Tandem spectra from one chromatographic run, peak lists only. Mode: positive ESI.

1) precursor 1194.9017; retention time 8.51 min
masses = [289.3028,349.3418,523.4687,697.7455,755.6180,1109.7578,1112.6603,1113.5392,1118.5569,1134.8236,1136.8324,1143.8888,1146.1962,1152.8668,1160.4652,1165.6893,1177.0740,1177.9829]
heights = [300,163,288,182,162,567,432,262,156,218,318,203,246,188,229,357,458,999]

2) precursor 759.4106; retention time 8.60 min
masses = [164.9207,184.0734,185.0767,283.2620,284.2672,401.2085,639.4463,661.4407,677.4045]
heights = [117,999,52,125,57,387,46,63,490]

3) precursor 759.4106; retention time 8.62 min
masses = [184.1235,639.5995,661.5208,674.5638,677.4833,699.4313,700.8218,701.4646,741.4683,742.6597]
heights = [60,47,42,60,270,57,111,999,69,40]

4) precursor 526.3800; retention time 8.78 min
masses = [184.0736,185.0773,186.0780]
heights = [999,401,286]

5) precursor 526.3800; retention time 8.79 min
masses = [184.0292,185.0137,186.0278,508.3710,509.4828]
heights = [721,264,226,999,54]

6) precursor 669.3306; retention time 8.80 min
masses = [181.0265,245.0942,283.1099,313.1206,369.1829,557.2070,613.2698,669.3320]
heights = [172,85,113,303,999,548,967,452]

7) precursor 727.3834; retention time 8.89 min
masses = [467.3776,629.5007,642.2026,642.8182,643.4353,645.1058,646.0041,659.6357,665.0487,667.3802,668.4385,669.4201,683.4479,691.5319,709.1967,710.4890,712.3743,727.3936]
heights = [210,196,142,194,153,615,261,224,196,914,192,848,160,185,611,157,240,999]

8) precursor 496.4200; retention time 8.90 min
masses = [104.1068,133.0860,177.1124,184.0734,283.1757,478.3287]
heights = [438,505,171,999,97,68]

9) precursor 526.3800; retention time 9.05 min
masses = [104.1069,105.1102,184.0735,185.0772,186.0779,507.3645,508.3671,526.3777]
heights = [383,113,999,349,207,55,106,216]

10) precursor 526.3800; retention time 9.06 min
masses = [184.0850,185.0797,507.4426,508.3610]
heights = [261,79,999,320]

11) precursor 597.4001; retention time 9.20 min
masses = [219.1302,579.4434,580.3425]
heights = [999,151,117]

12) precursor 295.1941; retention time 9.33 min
masses = [137.0435,139.0281,195.2491,221.1722,222.1762,235.1912,239.2156,249.2705,253.2310,259.2123,263.1120,276.2211,277.2321,278.3113]
heights = [48,40,109,921,74,84,604,63,74,50,67,42,999,187]

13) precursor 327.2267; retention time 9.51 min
masses = [133.0746,175.0802,177.1342,221.2040,235.2175,239.1243,250.9064,253.2633,265.3309,267.2691,281.1641,283.1881,285.1052,295.2548,308.2135,309.1914,310.2723,313.1804]
heights = [946,321,509,210,268,138,999,299,136,209,140,299,175,220,225,901,140,159]

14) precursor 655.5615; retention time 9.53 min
masses = [299.2043,325.2277,373.1855,375.2146,599.2900,637.4283,638.2958]
heights = [82,71,56,80,131,41,999]

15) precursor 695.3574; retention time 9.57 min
masses = [279.1582,321.2104,327.0817,330.0706,383.1529,457.1937,470.0854,600.4323,621.3897,630.7847,659.3894,677.4189,680.3687]
heights = [116,607,118,108,214,999,110,126,158,126,181,187,139]

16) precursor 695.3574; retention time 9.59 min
masses = [274.1598,363.2934,364.3236,365.2595,413.2349,457.1753,493.8082,533.3313,610.3577,613.3981,620.4926,621.3610,637.4246,650.0622,659.4073,676.5289,677.5080,678.4312]
heights = [100,196,182,181,120,553,83,83,137,93,348,611,265,89,999,121,795,195]

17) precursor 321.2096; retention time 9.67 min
masses = [156.1924,159.0183,164.1912,195.2508,206.1345,209.0742,217.0038,219.1816,233.1526,250.3069,261.1739,263.2861,267.0153,271.1243,279.0511,293.2623,303.1820,304.2837]
heights = [57,104,98,101,50,133,81,77,68,50,105,140,66,49,244,77,999,105]

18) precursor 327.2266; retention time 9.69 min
masses = [97.1157,111.0592,131.0071,133.0845,137.0921,175.1037,217.2428,221.2037,238.0454,239.2469,244.9189,250.9652,266.2178,269.2206,285.1736,309.2811,310.3480,318.2046]
heights = [60,69,75,999,81,236,244,98,63,90,110,860,63,106,83,846,141,166]

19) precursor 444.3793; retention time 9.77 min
masses = [156.1061,173.1746,175.0029,242.1722,349.3317,359.1529,360.0105,362.1975,370.2741,373.1682,385.1406,386.3476,387.2478,401.0909,417.8638,426.4748,427.3643,444.3754]
heights = [110,170,107,137,164,286,157,146,155,100,285,999,153,139,103,596,801,507]

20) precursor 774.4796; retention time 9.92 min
masses = [635.3191,657.3311,663.6262,664.5037,671.4149,687.3841,689.4114,690.3076,691.5717,692.5608,693.3203,707.3617,714.3017,716.0247,716.8909,731.2111,756.6024,757.5760]
heights = [198,363,197,191,286,533,811,407,235,893,389,199,485,999,685,507,285,423]

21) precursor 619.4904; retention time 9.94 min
masses = [339.2800,340.2508,601.6268]
heights = [999,148,45]

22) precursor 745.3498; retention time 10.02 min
masses = [313.3234,357.3550,415.0625,503.5146,660.2020,663.5260,685.5487,687.3770,701.3058,726.9885,727.6574,728.6246]
heights = [97,62,45,43,78,225,117,421,65,180,999,672]

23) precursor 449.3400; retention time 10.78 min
masses = [128.9748,141.0925,290.3462,291.2242,309.2258,364.1112,366.9245,387.0559,389.1920,390.1604,391.1552,405.0985,413.4911,415.3843,417.4297,431.4481,432.4471,438.4056]
heights = [139,181,138,143,241,122,115,105,111,121,77,170,84,92,129,999,140,98]

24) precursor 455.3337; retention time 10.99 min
masses = [269.9445,295.6948,317.3480,324.2096,327.1912,329.2185,339.1662,368.3445,371.1451,373.3057,395.1976,396.4858,397.2104,398.4141,409.2009,414.0118,437.3521,446.6634]
heights = [51,175,56,47,62,96,61,70,999,56,91,326,462,49,45,82,330,63]

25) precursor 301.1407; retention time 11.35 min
masses = [123.0325,168.2093,171.1264,189.0650,201.0616,223.1257,233.0735,237.2068,239.2107,240.3031,241.1807,242.1649,243.1654,255.2973,257.1626,259.0534,283.0327,284.1715]
heights = [134,95,292,227,306,112,136,177,169,729,386,204,209,183,276,97,999,609]

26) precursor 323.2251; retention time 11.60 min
masses = [123.0617,153.1778,182.1810,194.2509,197.0897,219.2084,224.2164,235.1022,239.0383,263.2270,265.0994,277.2262,279.1021,281.1359,281.9590,305.2386,306.3150]
heights = [104,56,50,199,68,102,129,87,71,403,132,93,72,41,63,999,244]

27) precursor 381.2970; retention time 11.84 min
masses = [104.0327,128.9537,130.0311,218.2320,287.6867,298.9567,323.2266,339.0189,381.2946]
heights = [31,158,32,33,40,45,197,35,999]

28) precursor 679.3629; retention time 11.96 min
masses = [262.1951,500.4904,594.2600,595.3323,597.1152,598.3286,599.1187,618.5117,619.4370,621.2371,622.2848,623.3990,629.2778,636.0336,636.8669,661.5030,662.4513,663.4559]
heights = [53,74,119,157,112,91,51,67,71,999,217,64,55,51,63,447,458,273]

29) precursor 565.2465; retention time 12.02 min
masses = [215.1578,271.2337,279.1131,335.1916,453.1554,509.2122]
heights = [46,110,70,190,75,999]

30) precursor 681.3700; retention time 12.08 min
masses = [149.0846,229.7401,262.2924,405.7269,500.6629,501.6753,502.9706,519.5492,561.4476,596.3793,621.4813,622.4340,639.5002,662.6809,663.4565,673.1002]
heights = [47,46,256,42,83,59,72,86,181,60,220,999,54,61,329,268]

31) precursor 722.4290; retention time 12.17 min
masses = [184.0894,291.2175,621.3547,637.2563,638.1851,640.3088,641.2046,662.5056,664.2017,665.3047,680.9504,704.3826,705.4798]
heights = [49,70,57,137,54,154,44,64,56,90,49,114,999]

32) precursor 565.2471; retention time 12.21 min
masses = [104.1069,105.1102,184.0734,215.1432,223.0519,271.2057,279.1144,453.1242,509.1858,565.2475]
heights = [999,51,242,52,60,79,75,58,90,81]

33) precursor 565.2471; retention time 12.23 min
masses = [271.2490,279.1867,335.2101,453.1951,509.2230,547.6000]
heights = [108,66,224,101,999,49]

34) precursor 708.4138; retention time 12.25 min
masses = [184.1902,360.2188,463.5070,464.5375,529.4338,621.2679,623.4089,624.3526,626.2235,627.1896,634.4864,648.2308,649.3755,650.5565,662.1426,664.2130,680.3245,691.3741]
heights = [91,121,152,180,94,582,999,158,164,318,130,303,457,281,91,101,104,424]

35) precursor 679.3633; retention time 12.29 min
masses = [178.0282,309.2756,323.2118,357.0626,577.0984,594.3320,597.2576,602.5259,611.3645,619.1893,620.2927,621.3156,635.1351,647.3171,660.8735,661.4954,662.5293,667.8988]
heights = [59,80,78,68,64,224,232,95,69,248,143,383,170,79,155,867,999,75]

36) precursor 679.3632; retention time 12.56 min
masses = [271.9766,359.0902,385.0155,543.1786,573.2119,580.4492,594.4655,595.1757,596.2824,597.2479,611.6475,617.4557,619.3542,620.9984,637.4843,649.5143,661.5605,662.4979]
heights = [86,86,77,77,80,60,104,191,95,389,74,90,777,336,82,70,652,999]

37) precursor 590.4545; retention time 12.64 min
masses = [184.0330,505.1107,508.2247,522.4772,572.4226,573.3727]
heights = [45,128,43,42,146,999]

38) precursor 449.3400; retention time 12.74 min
masses = [129.0839,149.0173,150.0029,291.2500,309.2410,363.9858,364.9824,367.1544,369.3690,389.1968,390.3956,391.2624,393.2731,413.3958,431.2927,432.2203,433.2396,440.4077]
heights = [161,153,328,378,230,335,618,371,227,179,199,366,327,176,999,216,211,161]

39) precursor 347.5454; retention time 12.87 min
masses = [262.9007,288.9728,291.0952,329.1445]
heights = [75,42,999,86]

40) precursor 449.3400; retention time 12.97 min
masses = [141.0620,142.1541,289.2782,290.1885,291.2777,308.3025,309.2787,321.3364,365.0646,381.1060,385.3607,387.1054,389.3665,391.1485,406.0872,413.2994,431.4239,433.3129]
heights = [349,274,146,133,381,143,158,96,135,84,85,117,229,219,100,197,999,153]

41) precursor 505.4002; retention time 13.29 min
masses = [329.2587,370.9794,445.2488,447.2659,487.3365,496.9928]
heights = [50,77,44,100,101,999]

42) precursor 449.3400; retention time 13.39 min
masses = [128.9767,141.1706,147.1160,289.3149,290.2013,291.1862,307.8510,339.3679,343.3861,363.2370,364.2549,367.1061,389.2719,390.4616,391.4581,403.6535,431.4608,432.4588]
heights = [292,730,105,239,701,378,160,123,99,111,103,158,508,168,412,150,999,269]

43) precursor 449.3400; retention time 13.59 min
masses = [128.9131,142.1553,169.0323,290.1756,291.3084,307.3606,309.1841,313.2275,363.7862,364.3939,367.1458,368.1025,391.3264,393.4480,413.3396,431.4772,432.3466,438.7235]
heights = [477,885,185,934,551,205,212,160,453,310,295,294,310,161,291,999,346,234]

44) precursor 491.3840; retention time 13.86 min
masses = [106.8472,128.9535,133.0866,164.9203,173.0305,210.0047,253.2352,280.2120,312.7226,330.8532,357.1475,364.0981,371.1623,400.7594,401.7312,426.4326,433.2596,468.4105]
heights = [181,999,427,261,166,175,151,175,140,146,287,173,471,166,169,141,159,152]

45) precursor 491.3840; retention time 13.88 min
masses = [239.2460,262.2365,263.3091,371.0955,409.0980,431.1430,433.1648,472.4466,473.4571,474.2697,483.0335]
heights = [50,44,77,79,50,68,155,81,178,71,999]

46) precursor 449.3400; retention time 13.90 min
masses = [128.9933,143.1451,289.3536,290.3308,291.2769,308.3416,309.3022,365.1029,367.1750,381.1314,389.3316,391.3530,409.0814,413.4413,414.2212,431.2916,432.3236,433.1569]
heights = [303,253,232,887,730,483,724,150,353,139,423,195,153,186,139,999,559,172]

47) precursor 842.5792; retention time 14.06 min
masses = [221.9451,512.2469,536.1891,655.9505,757.3859,758.0960,759.6793,768.3409,782.8662,784.5103,785.2856,800.2387,806.5375,807.5820,811.3992,825.1129,835.0878,842.5752]
heights = [65,79,65,112,999,188,59,59,101,173,112,64,117,120,118,235,60,373]

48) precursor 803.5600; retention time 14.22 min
masses = [184.0735,185.0770,219.1747,220.1779,221.1803]
heights = [999,136,368,286,52]

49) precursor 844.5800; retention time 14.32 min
masses = [264.2307,520.6561,720.6827,722.7849,724.5761,725.7927,744.3396,759.3145,761.8217,763.1660,782.2261,784.1849,785.4866,786.3778,787.4794,800.4921,814.5309,826.9783]
heights = [164,158,180,159,536,342,151,999,340,280,228,239,366,230,301,365,336,365]

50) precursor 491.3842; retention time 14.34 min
masses = [371.1737,433.1768,473.3784,474.2488,482.9635]
heights = [78,85,166,53,999]

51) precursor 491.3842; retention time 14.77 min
masses = [341.3583,371.1120,372.8266,405.9821,407.0993,409.2166,431.0084,433.2405,473.2682,474.2756,480.2767,483.0549]
heights = [40,49,47,79,43,69,59,188,184,89,53,999]

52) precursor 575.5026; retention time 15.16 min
masses = [123.1172,133.0467,135.0195,137.0595,147.0726,149.0992,161.1831,163.1086,175.1288,177.1871,189.1161,221.1624,239.1561,245.1631,263.1707,319.2174,501.5152,575.4976]
heights = [80,76,99,77,82,116,109,110,121,81,77,77,466,166,746,772,212,999]

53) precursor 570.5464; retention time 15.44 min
masses = [121.1154,123.0959,135.0322,137.0685,149.0215,207.1608,225.1958,254.2614,271.2837,272.2700,328.2995,485.1354,496.5118,553.4696]
heights = [41,54,127,44,61,64,471,179,53,999,133,42,172,89]

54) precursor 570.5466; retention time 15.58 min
masses = [121.0121,135.0587,136.9580,149.0588,207.1606,225.1329,254.2474,271.2784,272.2460,328.2950,496.4963,514.3163]
heights = [57,97,57,57,40,503,205,80,999,136,116,188]

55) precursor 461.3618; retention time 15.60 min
masses = [85.0772,99.0898,141.0729,149.0155,155.1389,166.9795,287.8168,289.1216,302.1548,303.1393,307.2084,321.2000,444.3742,452.8916]
heights = [580,674,956,211,595,91,44,813,71,557,999,862,40,231]

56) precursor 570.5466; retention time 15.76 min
masses = [121.0616,123.1223,135.0906,137.0981,149.0909,207.1800,225.1884,254.2915,272.3133,328.3642,496.5793]
heights = [45,46,88,56,57,45,432,190,999,132,134]

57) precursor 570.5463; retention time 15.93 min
masses = [121.0906,123.1131,135.1110,137.0718,149.1588,207.1833,225.2382,272.3197,272.9510,328.3601]
heights = [52,54,97,48,53,51,478,999,59,150]

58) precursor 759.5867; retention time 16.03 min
masses = [184.1295,185.1008,273.7361,281.1407,282.0945,356.0662,416.2317,476.1251,478.0314,503.2900,618.6748,621.2236,635.5067,671.0626,682.7328,699.4272,700.4405,701.5140]
heights = [999,281,171,221,238,165,166,139,144,343,361,220,787,165,149,560,805,926]

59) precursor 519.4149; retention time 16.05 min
masses = [258.3199,266.9689,281.1784,370.3088,375.1696,384.2066,392.3150,393.2478,433.9022,435.1793,460.1645,461.1342,473.4442,483.3892,485.5592,501.4991,502.5290,510.8423]
heights = [42,48,107,47,47,53,207,448,46,70,139,144,76,111,46,999,134,73]

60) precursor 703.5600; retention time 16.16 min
masses = [184.0522,185.0473,684.6219,685.6877]
heights = [999,210,113,44]

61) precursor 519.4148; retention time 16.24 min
masses = [108.9999,115.0927,133.8209,142.8406,262.2525,263.2561,280.2627,281.2670,286.2320,409.2548,412.7789,494.9048,501.4865]
heights = [55,51,62,57,893,999,185,260,54,49,51,49,390]

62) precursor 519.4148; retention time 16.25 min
masses = [243.2647,262.1776,263.2727,280.3452,281.2643,384.4515,385.2089,393.2122,460.2478,489.4367,500.5901,501.5494,510.6078]
heights = [50,321,456,143,81,62,47,51,51,105,208,999,78]

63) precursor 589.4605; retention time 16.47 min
masses = [419.3136,469.3062,470.4900,507.2715,531.4750,571.6576]
heights = [108,118,41,42,999,60]

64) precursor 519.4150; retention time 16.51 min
masses = [263.2498,265.2956,341.3009,384.3805,392.9815,435.1467,437.2225,459.1915,460.2735,461.4524,477.5726,480.8134,500.7700,501.5147,508.2766,511.0590]
heights = [111,84,65,62,160,88,80,89,52,67,45,40,99,999,80,104]

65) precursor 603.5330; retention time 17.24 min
masses = [135.0432,137.1339,147.0244,149.1384,161.1136,163.0826,175.0981,177.1119,189.1677,245.2446,249.2188,263.1812,267.1654,319.2148,341.2388,529.4935,547.4346,603.5270]
heights = [71,69,61,80,77,102,99,74,61,129,117,591,293,602,60,185,78,999]

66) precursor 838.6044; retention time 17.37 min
masses = [104.1069,146.9818,184.0738,229.2220,243.0514,266.0611,319.1887,478.3261,500.3145,502.2603,558.2789,573.4857,595.4697,597.4785,719.4615,721.4614,778.5328,780.5418]
heights = [431,810,380,70,69,78,68,183,263,107,107,345,999,265,505,138,369,103]

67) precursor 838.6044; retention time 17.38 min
masses = [478.4038,500.3705,558.3644,653.5495,778.5537,779.5847,780.5580,786.5941,804.7198]
heights = [64,120,74,151,999,107,585,40,46]

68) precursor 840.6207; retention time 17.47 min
masses = [502.3926,584.3364,627.6385,657.5075,778.7090,779.5613,780.5854,781.5104,782.6496,804.6357]
heights = [41,74,46,219,70,80,67,477,999,57]

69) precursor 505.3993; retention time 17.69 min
masses = [488.4453,496.8906,497.4947]
heights = [68,999,269]

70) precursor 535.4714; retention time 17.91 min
masses = [121.0390,123.0674,135.0318,137.0434,149.1980,151.1410,179.2145,191.1172,209.1559,235.1935,253.2004,265.1950,461.5047,526.9808,535.4767]
heights = [97,96,157,75,44,35,31,175,657,75,422,103,110,62,999]

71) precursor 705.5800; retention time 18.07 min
masses = [184.0734,185.0770,186.0778]
heights = [999,257,100]

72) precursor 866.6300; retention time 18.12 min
masses = [807.6359,808.5637,828.6265,848.6416]
heights = [157,999,134,82]

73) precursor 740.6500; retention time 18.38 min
masses = [184.0573,185.0771,186.0556,710.8416,721.7235,722.7659]
heights = [999,234,90,141,52,133]

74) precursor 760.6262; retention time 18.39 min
masses = [146.9822,184.0737,185.0774,577.5640,578.5674,701.5565,702.5610,760.6306]
heights = [127,273,62,999,206,507,113,40]

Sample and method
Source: Homo sapiens
Instrument: LTQ Velos ETD
Run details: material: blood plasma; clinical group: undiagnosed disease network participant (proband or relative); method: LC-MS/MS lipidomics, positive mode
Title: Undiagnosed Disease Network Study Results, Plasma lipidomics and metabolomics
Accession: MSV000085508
